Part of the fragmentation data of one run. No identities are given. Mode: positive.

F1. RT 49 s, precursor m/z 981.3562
# high (>30%)
114.1005 981.3564
# mid (10-30%)
945.3806 946.3860 947.3763
# low (<10%)
115.1038 210.0417 214.0360 228.0528 281.2125 341.2353 359.2480 401.2564 530.2515 718.3138 719.3226 754.3002 948.3827

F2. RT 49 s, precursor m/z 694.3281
# high (>30%)
232.0814
# mid (10-30%)
164.0854 233.0848
# low (<10%)
134.0724 165.0892 188.0885 226.0852 234.0896 248.1136 250.0937 276.1108 308.1192 334.1569 335.1578 461.2174 462.2198 463.2332 566.2832

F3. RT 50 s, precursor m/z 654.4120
# high (>30%)
654.4125
# mid (10-30%)
121.0385 163.0901 164.0869 270.1364 302.1640 330.1606 541.3241
# low (<10%)
111.0526 244.1181 301.1824 329.1774 331.1660 350.2245 491.2837 523.3140 542.3290 622.3846

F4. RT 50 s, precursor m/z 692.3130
# high (>30%)
232.0812
# mid (10-30%)
233.0848 461.2177
# low (<10%)
111.0531 134.0718 150.0677 164.0857 188.0880 222.0963 226.0846 250.0925 282.1147 300.1274 308.1173 334.1553 387.1799 462.2195 463.2247

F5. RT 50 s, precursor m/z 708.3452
# high (>30%)
248.1137 276.1108 389.2000
# mid (10-30%)
164.0858 249.1175 277.1136 390.2050 580.3009
# low (<10%)
121.0389 142.0630 150.0690 165.0883 192.0837 220.0812 320.1330 374.1513 391.2081 581.3042

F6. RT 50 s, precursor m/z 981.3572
# high (>30%)
114.1004 981.3569
# mid (10-30%)
945.3807 947.3790
# low (<10%)
115.1041 210.0401 211.0423 214.0377 228.0528 281.2109 341.2354 359.2466 530.2529 714.2936 718.3120 873.3300 946.3811 948.3781

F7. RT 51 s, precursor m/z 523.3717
# high (>30%)
410.2842 523.3718
# mid (10-30%)
144.0790 411.2876
# low (<10%)
86.0658 113.0324 126.0660 132.0768 145.0822 280.2160 392.2750 393.3041 412.2909 473.3335 474.3369 491.3447 492.3467 505.3605

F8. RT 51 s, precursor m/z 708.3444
# high (>30%)
164.0856 248.1137 276.1105 389.1999
# mid (10-30%)
249.1170 277.1138 390.2033
# low (<10%)
121.0385 142.0621 150.0694 165.0891 192.0837 220.0803 305.1747 320.1322 391.2056 580.3008 581.3033

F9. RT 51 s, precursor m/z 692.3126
# high (>30%)
232.0812
# mid (10-30%)
134.0719 233.0845 461.2175
# low (<10%)
111.0527 150.0688 164.0853 188.0877 222.0963 226.0854 234.0863 250.0930 282.1151 308.1174 334.1555 387.1780 443.2073 462.2198

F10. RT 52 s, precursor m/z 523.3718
# high (>30%)
410.2842 523.3716
# mid (10-30%)
144.0782
# low (<10%)
86.0652 113.0326 126.0660 132.0773 145.0812 280.2137 380.2738 393.3048 411.2887 412.2932 423.3185 473.3316 491.3438 492.3475 505.3609

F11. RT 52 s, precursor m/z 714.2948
# high (>30%)
714.2957
# low (<10%)
164.0857 165.0883 248.1127 249.1168 250.1195 276.1092 277.1136 278.1185 279.1196 356.1369 366.1267 374.1487 389.1998 390.2033 391.2035 581.3041 712.4166

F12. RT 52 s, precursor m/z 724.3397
# high (>30%)
264.1099 292.1065 405.1954
# mid (10-30%)
149.0376 265.1129 293.1096 406.1996 596.2957
# low (<10%)
121.0378 164.0850 189.0725 278.1280 294.1121 306.1247 407.1995 419.2115 597.2990 646.3086

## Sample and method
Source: Moorena bouillonii
MS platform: impact HD
Study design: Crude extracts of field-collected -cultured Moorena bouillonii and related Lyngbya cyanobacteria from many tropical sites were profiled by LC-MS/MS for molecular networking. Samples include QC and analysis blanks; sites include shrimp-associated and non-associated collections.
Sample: material: cyanobacterial biomass; shrimp association: shrimp; setting: Lakshadweep Islands; extract: dichloromethane-methanol (2:1); latitude and longitude as deposited: 10.55 N, 72.62 E
Data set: Moorena bouillonii extracts
